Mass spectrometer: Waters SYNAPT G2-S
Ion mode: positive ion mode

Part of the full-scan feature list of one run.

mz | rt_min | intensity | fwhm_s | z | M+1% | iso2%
280.264 | 13.47 | 3.3e2 | 15 | - | - | -
595.328 | 13.47 | 2.5e2 | 4 | - | - | -
510.436 | 13.48 | 4.1e2 | 14 | - | - | -
899.700 | 13.48 | 3.7e2 | 3 | - | - | -
791.582 | 13.48 | 2.9e2 | 3 | - | - | -
790.584 | 13.48 | 2.9e2 | 2 | - | - | -
841.582 | 13.48 | 4.5e2 | 3 | - | - | -
937.571 | 13.48 | 3.8e2 | 1 | - | - | -
862.551 | 13.48 | 3.7e2 | 2 | - | - | -
924.689 | 13.48 | 3.5e2 | 6 | - | - | -
672.533 | 13.48 | 3.4e2 | 2 | - | - | -
953.748 | 13.48 | 5.6e2 | 11 | - | - | -
640.621 | 13.48 | 3.4e2 | 5 | - | - | -
933.527 | 13.48 | 3.2e2 | 2 | - | - | -
424.364 | 13.48 | 2.7e2 | 5 | - | - | -
319.283 | 13.48 | 2.5e2 | 9 | - | - | -
904.753 | 13.48 | 2.4e2 | 3 | - | - | -
415.317 | 13.48 | 2.3e2 | 4 | - | - | -
513.378 | 13.49 | 4.6e2 | 2 | - | - | -
384.330 | 13.49 | 4.5e2 | 5 | - | - | -
955.762 | 13.49 | 4.1e2 | 10 | - | - | -
787.594 | 13.49 | 4.0e2 | 4 | - | - | -
883.709 | 13.49 | 3.9e2 | 2 | - | - | -
381.251 | 13.49 | 3.3e2 | 3 | - | - | -
944.726 | 13.49 | 3.3e2 | 3 | - | - | -
799.569 | 13.49 | 2.9e2 | 4 | - | - | -
965.802 | 13.49 | 2.9e2 | 5 | - | - | -
686.549 | 13.49 | 2.8e2 | 1 | - | - | -
743.579 | 13.49 | 2.6e2 | 9 | - | - | -
479.373 | 13.50 | 3.1e2 | 4 | - | - | -
261.126 | 13.50 | 2.6e2 | 4 | - | - | -
909.733 | 13.50 | 2.3e2 | 2 | - | - | -
937.581 | 13.50 | 4.8e2 | 4 | - | - | -
672.523 | 13.50 | 4.4e2 | 4 | - | - | -
338.341 | 13.51 | 5.4e2 | 24 | - | - | -
765.636 | 13.51 | 4.9e2 | 4 | - | - | -
575.505 | 13.51 | 4.9e2 | 3 | - | - | -
941.697 | 13.51 | 4.8e2 | 9 | 1 | 58 | -
703.534 | 13.51 | 2.5e2 | 3 | - | - | -
481.315 | 13.51 | 2.4e2 | 3 | - | - | -
170.130 | 13.51 | 4.5e2 | 13 | - | - | -
659.518 | 13.51 | 4.4e2 | 4 | - | - | -
601.520 | 13.51 | 4.3e2 | 10 | - | - | -
901.685 | 13.51 | 4.2e2 | 2 | - | - | -
887.731 | 13.51 | 3.9e2 | 3 | - | - | -
768.662 | 13.51 | 3.8e2 | 6 | - | - | -
803.600 | 13.51 | 3.5e2 | 3 | - | - | -
967.720 | 13.51 | 3.5e2 | 3 | - | - | -
785.583 | 13.51 | 3.4e2 | 2 | - | - | -
365.281 | 13.51 | 3.2e2 | 4 | - | - | -
343.230 | 13.51 | 2.9e2 | 6 | - | - | -
523.472 | 13.51 | 2.7e2 | 3 | - | - | -
833.560 | 13.51 | 2.5e2 | 2 | - | - | -
956.751 | 13.51 | 2.3e2 | 2 | - | - | -
613.351 | 13.52 | 4.6e2 | 7 | - | - | -
953.724 | 13.52 | 4.0e2 | 1 | - | - | -
951.731 | 13.52 | 3.6e2 | 4 | - | - | -
793.670 | 13.52 | 3.4e2 | 5 | - | - | -
265.251 | 13.52 | 3.1e2 | 3 | - | - | -
759.567 | 13.52 | 2.7e2 | 2 | - | - | -
685.508 | 13.52 | 2.5e2 | 4 | - | - | -
827.644 | 13.52 | 2.2e2 | 3 | - | - | -
787.577 | 13.52 | 5.2e2 | 7 | - | - | -
910.717 | 13.52 | 4.6e2 | 4 | - | - | -
969.729 | 13.52 | 3.3e2 | 7 | - | - | -
886.554 | 13.52 | 3.1e2 | 3 | - | - | -
449.377 | 13.52 | 2.8e2 | 1 | - | - | -
228.232 | 13.52 | 2.7e2 | 2 | - | - | -
293.210 | 13.52 | 2.6e2 | 6 | - | - | -
598.492 | 13.52 | 2.6e2 | 3 | - | - | -
813.613 | 13.53 | 5.3e2 | 3 | - | - | -
813.549 | 13.53 | 4.9e2 | 5 | - | - | -
951.714 | 13.53 | 3.8e2 | 9 | - | - | -
491.376 | 13.53 | 3.6e2 | 2 | - | - | -
772.602 | 13.53 | 3.5e2 | 3 | - | - | -
791.572 | 13.53 | 3.5e2 | 3 | - | - | -
333.333 | 13.53 | 3.5e2 | 7 | - | - | -
1021.377 | 13.53 | 3.3e2 | 5 | - | - | -
885.701 | 13.53 | 2.7e2 | 4 | - | - | -
533.417 | 13.53 | 2.7e2 | 8 | - | - | -
792.667 | 13.53 | 5.8e2 | 13 | - | - | -
747.499 | 13.53 | 2.3e2 | 3 | - | - | -
617.516 | 13.53 | 4.6e2 | 1 | - | - | -
926.714 | 13.53 | 4.3e2 | 7 | - | - | -
839.633 | 13.53 | 3.9e2 | 8 | - | - | -
494.391 | 13.53 | 3.5e2 | 8 | - | - | -
833.581 | 13.53 | 3.3e2 | 5 | - | - | -
773.617 | 13.53 | 3.3e2 | 10 | - | - | -
739.623 | 13.53 | 3.0e2 | 9 | - | - | -
687.552 | 13.53 | 2.8e2 | 2 | - | - | -
788.554 | 13.53 | 2.3e2 | 5 | - | - | -
781.589 | 13.53 | 2.2e2 | 5 | - | - | -
589.481 | 13.54 | 5.5e2 | 15 | - | - | -
840.561 | 13.54 | 4.6e2 | 3 | - | - | -
441.322 | 13.54 | 4.2e2 | 2 | - | - | -
815.601 | 13.54 | 3.8e2 | 7 | - | - | -
403.321 | 13.54 | 3.8e2 | 17 | - | - | -
952.739 | 13.54 | 3.5e2 | 6 | - | - | -
903.721 | 13.54 | 3.3e2 | 6 | - | - | -
554.460 | 13.54 | 3.3e2 | 10 | - | - | -
